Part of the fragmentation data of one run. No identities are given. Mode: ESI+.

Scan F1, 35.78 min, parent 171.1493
	72.045 | 22
	83.087 | 7
	89.072 | 58
	114.962 | 2
	171.150 | 100

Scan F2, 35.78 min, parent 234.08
	88.022 | 9
	112.074 | 15
	115.094 | 9
	128.954 | 40
	144.993 | 98
	149.060 | 14
	179.107 | 13
	234.077 | 100

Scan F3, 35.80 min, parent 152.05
	50.004 | 1
	58.066 | 13
	59.074 | 20
	62.049 | 1
	152.048 | 100

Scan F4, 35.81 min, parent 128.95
	55.055 | 71
	59.059 | 14
	62.983 | 100
	83.050 | 27
	101.061 | 20
	102.996 | 13
	105.013 | 15
	112.076 | 25

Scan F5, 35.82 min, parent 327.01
	98.985 | 100
	174.993 | 48
	192.871 | 3
	251.001 | 17

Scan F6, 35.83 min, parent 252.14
	59.050 | 5
	69.035 | 5
	98.985 | 100
	104.108 | 68
	241.988 | 9

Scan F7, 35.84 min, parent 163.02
	71.014 | 5
	105.035 | 53
	113.141 | 6
	139.019 | 11
	163.019 | 100

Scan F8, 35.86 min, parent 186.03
	83.086 | 5
	88.022 | 64
	130.939 | 12
	139.019 | 3
	142.070 | 3
	163.019 | 92
	181.029 | 100

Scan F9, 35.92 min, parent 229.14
	55.055 | 27
	55.974 | 16
	83.087 | 100
	88.077 | 18
	129.055 | 59
	147.066 | 60

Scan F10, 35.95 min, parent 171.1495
	72.045 | 25
	83.086 | 6
	89.072 | 52
	171.150 | 100

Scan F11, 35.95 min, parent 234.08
	57.071 | 9
	112.074 | 9
	116.035 | 9
	119.099 | 9
	128.954 | 52
	144.994 | 83
	149.061 | 9
	150.995 | 8
	179.107 | 11
	234.077 | 100

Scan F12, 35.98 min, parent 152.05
	51.971 | 1
	58.066 | 13
	59.074 | 18
	106.063 | 1
	134.060 | 1
	152.048 | 100

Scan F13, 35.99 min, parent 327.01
	98.985 | 100
	174.993 | 49
	251.001 | 22
	266.333 | 3

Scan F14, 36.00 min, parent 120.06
	65.040 | 7
	75.913 | 3
	87.931 | 3
	91.055 | 9
	92.050 | 4
	120.056 | 100

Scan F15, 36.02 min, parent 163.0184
	75.049 | 5
	105.034 | 49
	121.009 | 7
	136.951 | 7
	139.019 | 8
	151.035 | 6
	163.019 | 100

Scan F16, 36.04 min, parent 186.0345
	83.087 | 12
	88.022 | 62
	130.940 | 14
	142.069 | 3
	163.019 | 90
	164.022 | 4
	168.082 | 4
	181.029 | 100

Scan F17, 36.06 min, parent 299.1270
	101.948 | 4
	130.939 | 46
	153.014 | 13
	187.002 | 100
	243.064 | 17

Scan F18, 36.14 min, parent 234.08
	65.917 | 8
	69.981 | 9
	80.936 | 8
	88.023 | 11
	112.074 | 10
	113.977 | 9
	128.954 | 36
	144.994 | 69
	156.982 | 10
	234.077 | 100

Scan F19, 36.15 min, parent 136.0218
	50.434 | 2
	60.169 | 3
	69.312 | 3
	79.671 | 4
	85.175 | 3
	92.707 | 3
	93.071 | 3
	102.814 | 3
	109.330 | 3
	119.238 | 3
	136.022 | 100

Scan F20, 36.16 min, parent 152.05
	58.066 | 11
	59.074 | 17
	90.884 | 1
	114.000 | 1
	152.048 | 100

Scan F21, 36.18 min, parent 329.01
	98.985 | 100
	174.993 | 31
	176.990 | 14
	190.824 | 3
	252.999 | 14

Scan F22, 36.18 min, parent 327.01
	98.985 | 100
	123.033 | 3
	174.993 | 51
	251.001 | 14
	315.723 | 3

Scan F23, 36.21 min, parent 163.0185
	68.095 | 5
	76.917 | 6
	105.034 | 34
	121.008 | 8
	133.943 | 6
	139.018 | 10
	163.019 | 100

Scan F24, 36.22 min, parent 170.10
	72.045 | 20
	83.087 | 8
	89.072 | 52
	92.050 | 3
	170.097 | 100

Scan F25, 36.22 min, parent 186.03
	77.953 | 3
	83.087 | 5
	88.023 | 71
	130.939 | 5
	131.073 | 4
	163.019 | 100
	181.029 | 93

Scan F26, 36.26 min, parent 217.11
	111.045 | 10
	155.071 | 54
	172.954 | 7
	173.082 | 66
	217.108 | 100

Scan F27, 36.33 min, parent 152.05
	58.066 | 12
	59.074 | 16
	70.031 | 1
	81.071 | 1
	152.048 | 100

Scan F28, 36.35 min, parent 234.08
	50.058 | 9
	60.068 | 8
	62.029 | 9
	128.954 | 49
	144.994 | 100
	179.107 | 13

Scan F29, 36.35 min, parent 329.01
	84.938 | 3
	98.985 | 100
	174.993 | 30
	176.990 | 18
	252.997 | 11

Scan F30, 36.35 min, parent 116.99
	54.021 | 5
	56.966 | 10
	58.066 | 37
	59.050 | 10
	59.074 | 47
	66.928 | 6
	70.066 | 68
	72.046 | 6
	81.950 | 6
	88.077 | 100
	89.080 | 10
	98.976 | 57
	116.987 | 77

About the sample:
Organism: Solirubrobacter_sp
Instrument: Q Exactive
Preparation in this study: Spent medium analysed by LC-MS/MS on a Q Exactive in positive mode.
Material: spent medium
Treatment: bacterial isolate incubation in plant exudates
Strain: URHD0082
Method: Q Exactive, positive mode, LC-MS/MS
Dataset: Avena isolates exudates uptake
Keywords: Avena, isolates, exudates, uptake
Repository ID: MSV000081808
